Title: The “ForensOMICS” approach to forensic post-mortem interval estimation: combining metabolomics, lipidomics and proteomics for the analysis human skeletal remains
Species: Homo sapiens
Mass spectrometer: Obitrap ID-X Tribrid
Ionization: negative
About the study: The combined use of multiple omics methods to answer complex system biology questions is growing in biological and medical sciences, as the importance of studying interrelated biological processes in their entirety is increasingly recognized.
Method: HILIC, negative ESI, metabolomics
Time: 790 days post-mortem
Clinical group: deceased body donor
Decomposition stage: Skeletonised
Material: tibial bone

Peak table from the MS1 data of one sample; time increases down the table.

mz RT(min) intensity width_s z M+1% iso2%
822.611 11.48 1.1e5 76 - - -
857.556 11.48 3.7e4 20 1 57 -
899.628 11.48 3.0e4 11 - - -
356.922 11.48 2.9e4 20 - - -
760.765 11.48 2.5e4 44 - - -
439.281 11.49 9.7e4 139 - - -
791.605 11.51 1.1e5 90 - - -
724.870 11.51 2.8e4 5 - - -
1022.637 11.51 2.6e4 11 - - -
957.646 11.52 4.3e4 99 - - -
815.674 11.52 3.5e4 5 - - -
816.677 11.53 3.3e4 4 - - -
666.840 11.54 2.4e4 28 - - -
561.345 11.56 2.8e4 4 - - -
1036.672 11.56 2.5e4 23 - - -
608.319 11.57 2.9e4 11 - - -
502.856 11.59 3.4e4 10 - - -
694.778 11.59 3.0e4 8 - - -
584.807 11.59 2.3e4 15 - - -
800.592 11.60 2.6e4 21 - - -
793.607 11.61 3.8e4 3 - - -
905.602 11.61 2.5e4 10 - - -
752.711 11.62 3.4e4 3 - - -
927.597 11.62 2.8e4 15 - - -
824.618 11.63 4.8e4 55 - - -
520.834 11.63 2.4e4 42 - - -
742.681 11.64 3.3e4 4 1 51 -
786.708 11.64 2.7e4 5 1 76 -
1027.685 11.65 2.8e4 34 - - -
853.605 11.66 3.2e4 19 - - -
823.616 11.67 1.0e5 78 - - -
799.592 11.67 7.1e4 25 - - -
1033.683 11.67 2.5e4 36 - - -
413.265 11.67 2.4e4 57 - - -
1046.700 11.68 3.1e4 72 - - -
940.628 11.68 2.7e4 52 - - -
728.809 11.68 2.4e4 5 - - -
993.638 11.69 2.4e4 13 - - -
945.644 11.70 1.1e5 25 - - -
1029.809 11.70 8.2e4 4 1 55 40
999.686 11.70 2.4e4 23 - - -
896.652 11.74 3.5e4 18 - - -
729.580 11.76 8.2e4 5 1 53 -
915.871 11.76 4.1e4 6 1 73 -
651.869 11.77 2.4e4 19 - - -
927.597 11.77 2.4e4 7 - - -
988.695 11.78 4.0e4 24 - - -
846.708 11.78 3.0e4 5 - - -
631.345 11.78 2.8e4 33 - - -
689.392 11.78 2.7e4 65 - - -
685.423 11.78 2.4e4 20 - - -
827.583 11.79 1.1e5 60 - - -
834.654 11.79 8.2e4 96 1 43 -
946.648 11.79 7.0e4 15 - - -
896.581 11.79 2.9e4 96 - - -
760.524 11.79 2.7e4 17 - - -
856.737 11.80 5.0e4 5 1 56 -
904.601 11.81 4.8e4 7 - - -
1149.875 11.81 2.8e4 3 - - -
607.324 11.81 2.6e4 24 - - -
618.352 11.81 2.5e4 3 - - -
751.407 11.81 2.4e4 19 - - -
982.675 11.82 2.4e4 6 - - -
390.872 11.87 3.2e4 10 - - -
873.698 11.93 2.7e4 21 - - -
536.197 11.94 2.6e4 59 - - -
908.639 11.95 2.9e4 21 - - -
780.563 11.95 2.7e4 31 - - -
833.652 11.96 1.3e5 112 - - -
838.615 11.96 8.6e4 81 1 43 -
939.627 11.96 6.1e4 104 - - -
632.806 11.96 4.3e4 13 - - -
895.578 11.96 4.1e4 31 - - -
782.827 11.96 2.6e4 36 - - -
770.793 12.02 5.0e4 94 - - -
509.877 12.04 2.6e4 80 - - -
780.823 12.07 6.3e4 20 - - -
509.350 12.07 4.0e4 38 - - -
917.674 12.07 2.9e4 10 1 47 -
401.923 12.07 2.5e4 36 - - -
502.848 12.07 2.5e4 19 - - -
977.757 12.09 1.3e5 31 - - -
980.760 12.09 4.4e4 30 - - -
848.669 12.10 4.2e4 80 - - -
916.670 12.10 4.1e4 26 - - -
850.633 12.10 2.7e4 54 - - -
991.637 12.10 4.1e4 17 - - -
1109.853 12.11 2.6e4 22 - - -
1111.855 12.11 2.6e4 23 - - -
696.787 12.13 3.1e4 91 - - -
710.822 12.14 3.2e4 22 - - -
440.284 12.15 3.5e4 32 - - -
531.370 12.15 2.9e4 51 - - -
852.602 12.15 4.4e4 22 - - -
1193.925 12.15 3.3e4 12 - - -
552.792 12.15 2.5e4 27 - - -
352.910 12.17 2.7e4 25 - - -
829.584 12.17 2.6e4 55 - - -
993.638 12.18 2.6e4 19 - - -
1145.986 12.18 2.6e4 4 1 70 -
